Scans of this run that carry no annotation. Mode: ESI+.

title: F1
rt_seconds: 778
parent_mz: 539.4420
MZ: [90.9771, 104.0069, 158.9669, 177.0506, 200.9478, 227.1395, 228.1418, 256.2663, 299.0534, 539.4425]
intensity: [76, 74, 84, 59, 105, 999, 172, 99, 57, 461]

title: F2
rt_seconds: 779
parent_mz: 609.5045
MZ: [157.1135, 226.9505, 256.2333, 283.2596, 296.2057, 327.2173, 337.0981, 545.3674, 607.5070, 609.5021]
intensity: [38, 42, 64, 107, 40, 45, 51, 45, 82, 999]

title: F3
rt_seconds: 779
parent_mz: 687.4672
MZ: [157.1203, 233.1718, 273.1868, 389.2462, 447.2916, 621.4233, 679.4612, 685.4423, 685.5391, 687.4639]
intensity: [483, 550, 603, 681, 615, 730, 935, 654, 483, 999]

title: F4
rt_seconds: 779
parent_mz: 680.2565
MZ: [175.1318, 233.1710, 337.1026, 338.1111, 365.1321, 366.1403, 389.2530, 447.2953, 505.3333, 621.4164]
intensity: [142, 87, 542, 80, 999, 211, 121, 184, 95, 137]

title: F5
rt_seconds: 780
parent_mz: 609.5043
MZ: [255.2350, 256.2367, 281.2954, 283.2601, 284.2674, 295.2035, 329.2087, 329.2396, 607.5251, 609.5040]
intensity: [76, 90, 57, 66, 49, 146, 69, 51, 137, 999]

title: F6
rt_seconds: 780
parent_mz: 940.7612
MZ: [159.1194, 218.9261, 257.2176, 283.2624, 284.2659, 430.9084, 808.6091, 937.6652, 937.7261, 940.7633]
intensity: [86, 89, 94, 999, 160, 149, 82, 110, 92, 507]

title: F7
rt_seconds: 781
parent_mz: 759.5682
MZ: [117.0919, 175.1325, 233.1725, 244.1682, 291.2143, 409.2630, 447.2921, 505.3299, 621.4246, 679.4609]
intensity: [659, 847, 999, 379, 416, 412, 493, 514, 437, 649]

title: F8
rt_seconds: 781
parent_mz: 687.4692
MZ: [157.1221, 175.1329, 389.2517, 438.2860, 447.2927, 467.3105, 467.8039, 505.3322, 621.4205, 687.4673]
intensity: [610, 578, 563, 816, 690, 505, 588, 931, 624, 999]

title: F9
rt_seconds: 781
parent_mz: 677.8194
MZ: [175.1319, 177.1165, 337.1049, 338.1073, 365.1351, 366.1360, 447.2918, 621.4146, 663.4543, 675.5190]
intensity: [55, 37, 508, 118, 999, 169, 65, 55, 41, 70]

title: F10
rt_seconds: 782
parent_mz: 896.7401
MZ: [165.0885, 226.9490, 283.2607, 284.2682, 615.4756, 853.5800, 893.7264, 894.6335, 894.7164, 896.7447]
intensity: [117, 121, 999, 335, 107, 134, 132, 145, 226, 331]

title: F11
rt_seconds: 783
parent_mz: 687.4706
MZ: [117.0905, 273.1888, 389.2497, 447.2934, 467.3077, 496.3316, 505.3339, 563.3815, 679.4580, 687.4740]
intensity: [896, 485, 659, 704, 496, 447, 407, 801, 649, 999]

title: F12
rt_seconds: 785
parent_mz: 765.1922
MZ: [117.0914, 157.1239, 186.1254, 233.1701, 389.2482, 447.2959, 621.4222, 679.4603, 737.5022, 765.1977]
intensity: [744, 671, 941, 717, 619, 777, 722, 758, 906, 999]

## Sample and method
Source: Homo sapiens
Instrument: maXis
Study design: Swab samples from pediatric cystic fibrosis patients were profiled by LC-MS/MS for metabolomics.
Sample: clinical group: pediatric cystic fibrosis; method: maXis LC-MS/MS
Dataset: Pediatric CF samples
